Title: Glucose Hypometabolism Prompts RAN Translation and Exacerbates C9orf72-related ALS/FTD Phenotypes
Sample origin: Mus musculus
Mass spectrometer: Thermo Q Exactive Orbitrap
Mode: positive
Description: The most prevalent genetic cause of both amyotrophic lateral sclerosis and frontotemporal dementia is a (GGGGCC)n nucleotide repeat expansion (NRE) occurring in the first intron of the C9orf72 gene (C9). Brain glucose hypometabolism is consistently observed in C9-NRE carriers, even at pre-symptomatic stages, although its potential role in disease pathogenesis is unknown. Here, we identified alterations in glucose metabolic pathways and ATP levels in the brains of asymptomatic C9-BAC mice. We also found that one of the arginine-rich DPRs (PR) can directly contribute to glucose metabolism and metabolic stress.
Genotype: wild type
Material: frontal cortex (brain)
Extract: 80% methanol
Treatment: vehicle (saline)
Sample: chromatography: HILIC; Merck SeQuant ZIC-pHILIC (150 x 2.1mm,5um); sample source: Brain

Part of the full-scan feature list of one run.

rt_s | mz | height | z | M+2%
203 | 174.185 | 2.1e4 | - | -
203 | 276.026 | 2.1e4 | - | -
204 | 123.039 | 2.9e4 | - | -
204 | 166.050 | 2.8e4 | - | -
204 | 248.177 | 2.3e4 | - | -
205 | 220.169 | 9.6e4 | - | -
205 | 140.143 | 2.7e4 | - | -
205 | 420.330 | 2.3e4 | - | -
205 | 369.144 | 2.1e4 | - | -
206 | 119.060 | 1.1e5 | - | -
206 | 278.211 | 4.8e4 | - | -
206 | 79.041 | 4.5e4 | - | -
206 | 147.055 | 2.2e4 | - | -
208 | 163.125 | 2.1e4 | - | -
209 | 123.045 | 5.3e4 | - | -
209 | 132.065 | 2.1e4 | - | -
210 | 280.226 | 2.6e5 | 1 | -
210 | 123.062 | 6.4e4 | - | -
210 | 158.081 | 2.8e4 | - | -
210 | 125.055 | 2.3e4 | - | -
210 | 79.990 | 2.2e4 | - | -
211 | 123.050 | 3.2e5 | - | -
211 | 236.200 | 1.7e5 | - | -
211 | 192.174 | 1.3e5 | 1 | -
211 | 144.065 | 1.0e5 | - | -
211 | 328.222 | 3.6e4 | - | -
211 | 118.065 | 2.4e4 | - | -
213 | 161.092 | 4.0e5 | 1 | -
213 | 145.985 | 2.6e4 | - | -
213 | 98.060 | 2.6e4 | - | -
213 | 204.174 | 2.2e4 | - | -
214 | 157.133 | 3.3e4 | - | -
214 | 200.237 | 3.2e4 | - | -
214 | 108.044 | 2.2e4 | - | -
214 | 164.070 | 2.1e4 | - | -
215 | 144.174 | 9.0e4 | - | -
215 | 175.047 | 8.3e4 | - | -
215 | 234.161 | 4.6e4 | - | -
215 | 230.247 | 4.5e4 | - | -
215 | 393.296 | 2.8e4 | - | -
215 | 237.203 | 2.6e4 | - | -
217 | 157.097 | 4.1e4 | - | -
217 | 158.190 | 4.0e4 | - | -
217 | 185.092 | 3.6e4 | - | -
217 | 136.039 | 2.6e4 | - | -
218 | 154.049 | 1.6e5 | 1 | -
218 | 177.065 | 1.6e5 | 1 | -
218 | 235.118 | 2.7e4 | - | -
218 | 163.086 | 2.1e4 | - | -
219 | 202.180 | 6.8e4 | - | -
219 | 206.153 | 5.3e4 | - | -
219 | 143.118 | 5.1e4 | - | -
219 | 150.127 | 4.8e4 | - | -
219 | 194.190 | 2.9e4 | - | -
219 | 115.050 | 2.4e4 | - | -
220 | 126.074 | 2.1e4 | - | -
222 | 137.071 | 7.4e4 | - | -
222 | 150.077 | 4.1e4 | - | -
223 | 167.092 | 2.1e5 | 1 | -
223 | 150.058 | 1.1e5 | - | -
223 | 191.081 | 2.8e4 | - | -
225 | 162.112 | 2.4e4 | - | -
225 | 163.140 | 2.1e4 | - | -
226 | 127.086 | 2.1e5 | 1 | -
226 | 169.058 | 2.9e4 | - | -
227 | 141.102 | 2.7e5 | - | -
227 | 133.076 | 6.9e4 | - | -
227 | 188.164 | 3.5e4 | - | -
229 | 147.076 | 1.7e5 | - | -
229 | 178.159 | 1.3e5 | - | -
229 | 154.097 | 4.7e4 | - | -
229 | 134.071 | 4.1e4 | - | -
229 | 264.195 | 3.6e4 | - | -
229 | 106.050 | 2.2e4 | - | -
230 | 170.092 | 1.3e5 | - | -
230 | 186.185 | 9.5e4 | 1 | -
230 | 224.127 | 3.6e4 | - | -
231 | 148.096 | 2.6e5 | 1 | -
231 | 199.107 | 2.3e4 | - | -
233 | 186.221 | 3.5e4 | - | -
235 | 126.066 | 3.2e4 | - | -
237 | 145.097 | 3.1e4 | - | -
237 | 138.066 | 2.1e4 | - | -
238 | 140.070 | 3.0e4 | - | -
239 | 193.108 | 2.3e4 | - | -
241 | 266.211 | 2.9e5 | 1 | -
241 | 164.091 | 9.3e4 | - | -
241 | 202.216 | 4.1e4 | - | -
241 | 89.071 | 2.1e4 | - | -
242 | 192.138 | 4.4e4 | - | -
242 | 168.946 | 2.8e4 | - | -
245 | 118.122 | 1.4e5 | - | -
245 | 140.081 | 8.5e4 | - | -
245 | 256.132 | 5.3e4 | - | -
245 | 246.242 | 3.3e4 | - | -
245 | 188.143 | 2.4e4 | - | -
249 | 170.081 | 6.1e4 | - | -
250 | 296.221 | 2.3e4 | - | -
250 | 138.127 | 2.1e4 | - | -
252 | 100.039 | 4.5e4 | - | -
253 | 157.170 | 2.7e4 | - | -
255 | 164.143 | 2.2e5 | 1 | -
255 | 202.143 | 2.5e4 | - | -
256 | 136.112 | 1.1e5 | 1 | -
257 | 191.121 | 2.5e4 | - | -
259 | 174.148 | 1.1e5 | 1 | -
260 | 199.080 | 2.8e4 | - | -
261 | 149.071 | 6.5e4 | - | -
261 | 86.023 | 3.5e4 | - | -
263 | 252.195 | 1.5e5 | - | -
264 | 217.153 | 2.1e4 | - | -
265 | 153.077 | 2.5e4 | - | -
268 | 252.108 | 1.4e5 | 1 | -
268 | 162.127 | 5.4e4 | - | -
268 | 394.352 | 2.3e4 | - | -
269 | 328.211 | 1.8e5 | 1 | -
269 | 178.122 | 1.8e5 | 1 | -
269 | 253.198 | 2.7e4 | - | -
269 | 166.122 | 2.2e4 | - | -
272 | 113.071 | 1.0e5 | - | -
272 | 130.153 | 5.4e4 | - | -
274 | 167.081 | 7.5e4 | - | -
274 | 204.994 | 7.3e4 | - | -
274 | 142.086 | 6.3e4 | - | -
274 | 130.153 | 2.8e4 | - | -
275 | 129.146 | 2.1e4 | - | -
276 | 116.070 | 2.6e5 | 1 | -
276 | 223.058 | 2.7e4 | - | -
278 | 248.163 | 3.9e4 | - | -
279 | 176.143 | 3.2e4 | - | -
279 | 163.126 | 2.1e4 | - | -
280 | 131.156 | 3.8e4 | - | -
280 | 186.127 | 2.9e4 | - | -
280 | 156.998 | 2.4e4 | - | -
282 | 118.122 | 1.5e5 | - | -
283 | 239.183 | 6.9e4 | - | -
283 | 164.091 | 4.6e4 | - | -
283 | 162.008 | 2.8e4 | - | -
283 | 162.058 | 2.3e4 | - | -
284 | 194.153 | 2.0e5 | 1 | -
284 | 319.064 | 5.2e4 | - | -
284 | 199.080 | 4.4e4 | - | -
284 | 266.138 | 3.0e4 | - | -
284 | 155.154 | 2.3e4 | - | -
284 | 244.226 | 2.1e4 | - | -
286 | 244.154 | 6.7e4 | - | -
286 | 264.158 | 3.0e4 | - | -
286 | 134.081 | 2.9e4 | - | -
286 | 139.017 | 2.2e4 | - | -
286 | 162.076 | 2.1e4 | - | -
287 | 297.082 | 1.2e5 | - | -
288 | 183.061 | 2.1e4 | - | -
290 | 273.072 | 2.2e5 | 1 | 7
290 | 279.080 | 4.1e4 | - | -
290 | 111.044 | 3.8e4 | - | -
291 | 240.101 | 2.8e5 | 1 | -
291 | 155.070 | 1.4e5 | - | -
291 | 174.185 | 8.5e4 | - | -
291 | 170.117 | 3.7e4 | - | -
291 | 199.096 | 2.5e4 | - | -
291 | 314.180 | 2.2e4 | - | -
292 | 201.138 | 8.1e4 | - | -
292 | 284.164 | 7.8e4 | - | -
292 | 222.004 | 5.1e4 | - | -
292 | 208.990 | 3.1e4 | - | -
292 | 257.113 | 2.9e4 | - | -
292 | 257.110 | 2.1e4 | - | -
294 | 200.106 | 3.1e4 | - | -
294 | 170.128 | 2.9e4 | - | -
294 | 83.063 | 2.9e4 | - | -
295 | 167.048 | 3.4e4 | - | -
296 | 144.927 | 6.9e4 | - | -
296 | 234.169 | 2.4e4 | - | -
298 | 232.168 | 7.8e4 | - | -
298 | 199.038 | 4.0e4 | - | -
298 | 176.139 | 3.0e4 | - | -
298 | 208.075 | 2.4e4 | - | -
298 | 148.112 | 2.3e4 | - | -
299 | 210.112 | 1.1e5 | - | -
299 | 293.169 | 8.2e4 | - | -
299 | 377.144 | 6.6e4 | 1 | -
299 | 140.001 | 4.7e4 | - | -
299 | 182.031 | 4.6e4 | - | -
299 | 211.180 | 3.2e4 | - | -
300 | 241.049 | 5.9e4 | - | -
300 | 684.200 | 3.4e4 | - | -
300 | 156.076 | 2.7e4 | - | -
300 | 87.044 | 2.4e4 | - | -
300 | 203.154 | 2.3e4 | - | -
300 | 316.079 | 2.3e4 | - | -
301 | 182.190 | 6.1e4 | - | -
301 | 415.264 | 3.3e4 | - | -
301 | 112.039 | 2.2e4 | - | -
303 | 372.076 | 3.1e5 | 1 | -
303 | 130.122 | 1.1e5 | - | -
303 | 390.087 | 9.3e4 | - | -
303 | 203.138 | 5.3e4 | - | -
303 | 111.091 | 5.1e4 | - | -
303 | 193.133 | 5.0e4 | - | -
303 | 250.179 | 4.9e4 | - | -
303 | 154.122 | 4.6e4 | - | -
303 | 143.117 | 4.4e4 | - | -
303 | 216.195 | 3.9e4 | - | -
303 | 115.123 | 3.6e4 | - | -
303 | 192.114 | 3.2e4 | - | -
303 | 218.153 | 2.8e4 | - | -
304 | 371.080 | 7.7e4 | - | -
304 | 188.127 | 5.8e4 | - | -
304 | 494.017 | 5.0e4 | - | -
304 | 170.153 | 4.5e4 | - | -
304 | 152.143 | 4.4e4 | - | -
306 | 150.127 | 1.9e5 | - | -
306 | 164.106 | 1.4e5 | - | -
306 | 186.123 | 1.1e5 | - | -
306 | 200.164 | 6.2e4 | - | -
306 | 198.127 | 4.3e4 | - | -
306 | 136.067 | 4.2e4 | - | -
306 | 167.092 | 2.5e4 | - | -
308 | 268.149 | 9.6e4 | - | -
308 | 116.143 | 7.1e4 | - | -
308 | 145.133 | 6.6e4 | - | -
308 | 190.122 | 5.6e4 | - | -
308 | 113.107 | 3.5e4 | - | -
309 | 144.138 | 2.5e5 | - | -
309 | 160.133 | 1.6e5 | - | -
309 | 268.057 | 1.5e5 | - | -
309 | 268.144 | 1.2e5 | - | -
309 | 218.211 | 1.1e5 | - | -
309 | 514.191 | 7.5e4 | - | -
309 | 162.127 | 6.5e4 | - | -
309 | 268.168 | 5.9e4 | - | -
309 | 80.948 | 3.0e4 | - | -
309 | 176.037 | 2.4e4 | - | -
309 | 73.027 | 2.2e4 | - | -
310 | 268.071 | 1.9e5 | - | -
310 | 293.102 | 1.6e5 | - | -
310 | 73.028 | 7.5e4 | - | -
310 | 138.127 | 2.1e4 | - | -
311 | 565.167 | 4.0e5 | - | -
311 | 136.056 | 1.3e5 | - | -
311 | 71.012 | 2.8e4 | - | -
311 | 561.194 | 2.8e4 | - | -
312 | 587.148 | 3.5e5 | 1 | -
312 | 542.188 | 2.0e5 | - | -
312 | 178.071 | 1.3e5 | - | -
312 | 633.166 | 1.1e5 | - | -
312 | 564.170 | 1.0e5 | - | -
312 | 133.048 | 8.3e4 | - | -
312 | 840.248 | 7.9e4 | - | -
312 | 366.071 | 7.2e4 | - | -
312 | 271.105 | 4.1e4 | - | -
312 | 330.201 | 3.7e4 | - | -
312 | 187.053 | 3.2e4 | - | -
312 | 169.133 | 3.1e4 | - | -
312 | 754.271 | 2.8e4 | - | -
314 | 214.090 | 1.2e5 | - | -
314 | 407.097 | 9.3e4 | - | -
314 | 586.152 | 8.7e4 | - | -
314 | 230.211 | 6.3e4 | - | -
314 | 818.265 | 2.9e4 | - | -
314 | 184.111 | 2.6e4 | - | -
315 | 250.051 | 1.4e5 | - | -
315 | 192.138 | 1.1e5 | - | -
315 | 350.093 | 9.3e4 | - | -
315 | 190.107 | 6.1e4 | - | -
315 | 146.165 | 3.3e4 | - | -
315 | 153.102 | 3.1e4 | - | -
315 | 76.039 | 2.9e4 | - | -
316 | 119.035 | 1.1e5 | - | -
316 | 481.185 | 1.1e5 | - | -
316 | 124.112 | 8.8e4 | - | -
316 | 581.140 | 3.1e4 | - | -
316 | 135.053 | 2.8e4 | - | -
317 | 566.170 | 7.7e4 | - | -
317 | 164.091 | 6.4e4 | - | -
317 | 186.073 | 5.7e4 | - | -
317 | 603.122 | 3.2e4 | - | -
317 | 164.055 | 2.8e4 | - | -
318 | 270.147 | 2.9e5 | - | -
318 | 134.117 | 2.1e5 | - | -
318 | 172.116 | 1.0e5 | - | -
318 | 144.174 | 8.1e4 | - | -
318 | 190.122 | 7.7e4 | - | -
318 | 126.102 | 2.4e4 | - | -
319 | 74.096 | 3.5e5 | - | -
319 | 127.086 | 8.3e4 | - | -
319 | 279.154 | 5.7e4 | - | -
319 | 140.143 | 3.0e4 | - | -
319 | 839.252 | 2.7e4 | - | -
319 | 128.081 | 2.1e4 | - | -
321 | 311.114 | 1.2e5 | - | -
321 | 210.087 | 7.5e4 | - | -
321 | 235.080 | 5.5e4 | - | -
321 | 683.135 | 2.3e4 | - | -
322 | 194.084 | 8.6e4 | - | -
322 | 461.179 | 7.7e4 | - | -
322 | 268.190 | 5.9e4 | - | -
322 | 107.966 | 3.0e4 | - | -
323 | 224.164 | 4.0e5 | 1 | -
323 | 128.953 | 3.0e5 | - | -
323 | 136.066 | 2.1e5 | - | -
323 | 276.179 | 1.2e5 | - | -
323 | 211.126 | 6.1e4 | - | -
323 | 132.076 | 3.7e4 | - | -
323 | 147.076 | 2.6e4 | - | -
323 | 210.112 | 2.5e4 | - | -
323 | 193.133 | 2.3e4 | - | -
323 | 202.143 | 2.3e4 | - | -
324 | 136.056 | 2.6e5 | - | -
324 | 258.108 | 9.8e4 | - | -
324 | 316.080 | 4.5e4 | - | -
324 | 168.946 | 4.0e4 | - | -
324 | 219.174 | 3.1e4 | - | -
324 | 257.148 | 3.1e4 | - | -
324 | 245.149 | 3.0e4 | - | -
325 | 229.154 | 3.3e5 | 1 | -
325 | 347.148 | 2.8e5 | - | -
325 | 112.050 | 7.6e4 | - | -
325 | 268.058 | 5.6e4 | - | -
325 | 187.123 | 4.8e4 | - | -
325 | 448.073 | 4.1e4 | - | -
325 | 684.200 | 4.1e4 | - | -
325 | 174.185 | 3.7e4 | - | -
325 | 669.140 | 3.5e4 | - | -
325 | 127.061 | 3.3e4 | - | -
327 | 160.061 | 1.2e5 | - | -
327 | 371.080 | 6.1e4 | - | -
327 | 494.017 | 5.0e4 | - | -
327 | 314.091 | 4.4e4 | - | -
327 | 251.184 | 4.2e4 | - | -
327 | 158.043 | 3.8e4 | - | -
327 | 115.123 | 3.8e4 | - | -
328 | 266.195 | 1.4e5 | - | -
328 | 373.078 | 3.8e4 | - | -
329 | 137.115 | 3.1e4 | - | -
329 | 211.180 | 2.5e4 | - | -
329 | 190.097 | 2.3e4 | - | -
330 | 381.162 | 1.5e5 | 1 | -
330 | 144.927 | 7.7e4 | - | -
330 | 144.101 | 6.0e4 | - | -
330 | 247.096 | 3.2e4 | - | -
330 | 274.164 | 2.6e4 | - | -
330 | 176.107 | 2.4e4 | - | -
332 | 249.120 | 2.5e5 | - | -
332 | 196.096 | 2.3e5 | 1 | -
332 | 228.195 | 3.5e4 | - | -
332 | 169.133 | 3.4e4 | - | -
332 | 129.146 | 2.5e4 | - | -
332 | 371.166 | 2.3e4 | - | -
333 | 206.139 | 2.1e4 | - | -
334 | 147.120 | 3.1e5 | - | -
334 | 115.086 | 9.7e4 | - | -
334 | 212.149 | 4.5e4 | - | -
334 | 144.065 | 4.1e4 | - | -
334 | 377.228 | 2.5e4 | - | -
334 | 244.932 | 2.4e4 | - | -
336 | 179.117 | 4.2e4 | - | -
336 | 208.127 | 3.3e4 | - | -
336 | 234.169 | 2.7e4 | - | -
337 | 199.122 | 7.0e4 | - | -
337 | 227.134 | 6.4e4 | - | -
337 | 188.128 | 5.0e4 | - | -
337 | 271.092 | 3.8e4 | - | -
337 | 172.112 | 3.0e4 | - | -
338 | 114.069 | 3.9e5 | - | -
338 | 114.071 | 2.1e5 | - | -
338 | 114.060 | 8.0e4 | - | -
338 | 248.163 | 4.5e4 | - | -
338 | 134.096 | 3.4e4 | - | -
338 | 173.116 | 2.9e4 | - | -
338 | 147.055 | 2.2e4 | - | -
338 | 163.139 | 2.1e4 | - | -
340 | 210.133 | 3.5e5 | 1 | -
340 | 86.071 | 9.8e4 | - | -
340 | 186.091 | 8.3e4 | - | -
340 | 146.111 | 7.1e4 | - | -
340 | 289.046 | 4.4e4 | - | -
340 | 252.158 | 3.3e4 | - | -
340 | 216.160 | 3.2e4 | - | -
340 | 258.148 | 3.1e4 | - | -
340 | 207.077 | 2.8e4 | - | -
340 | 242.012 | 2.1e4 | - | -
341 | 228.122 | 4.0e5 | - | -
341 | 249.106 | 2.6e5 | 1 | -
341 | 177.074 | 2.3e5 | - | -
341 | 152.022 | 2.1e5 | - | -
341 | 155.092 | 1.8e5 | - | -
341 | 146.123 | 8.3e4 | - | -
341 | 217.014 | 4.6e4 | - | -
341 | 170.117 | 4.2e4 | - | -
341 | 199.056 | 3.2e4 | - | -
341 | 231.144 | 3.1e4 | - | -
341 | 219.012 | 3.0e4 | - | -
341 | 220.001 | 2.7e4 | - | -
341 | 440.069 | 2.7e4 | - | -
341 | 192.101 | 2.5e4 | - | -
341 | 182.145 | 2.5e4 | - | -
341 | 127.061 | 2.4e4 | - | -
341 | 233.149 | 2.3e4 | - | -
341 | 253.060 | 2.2e4 | - | -
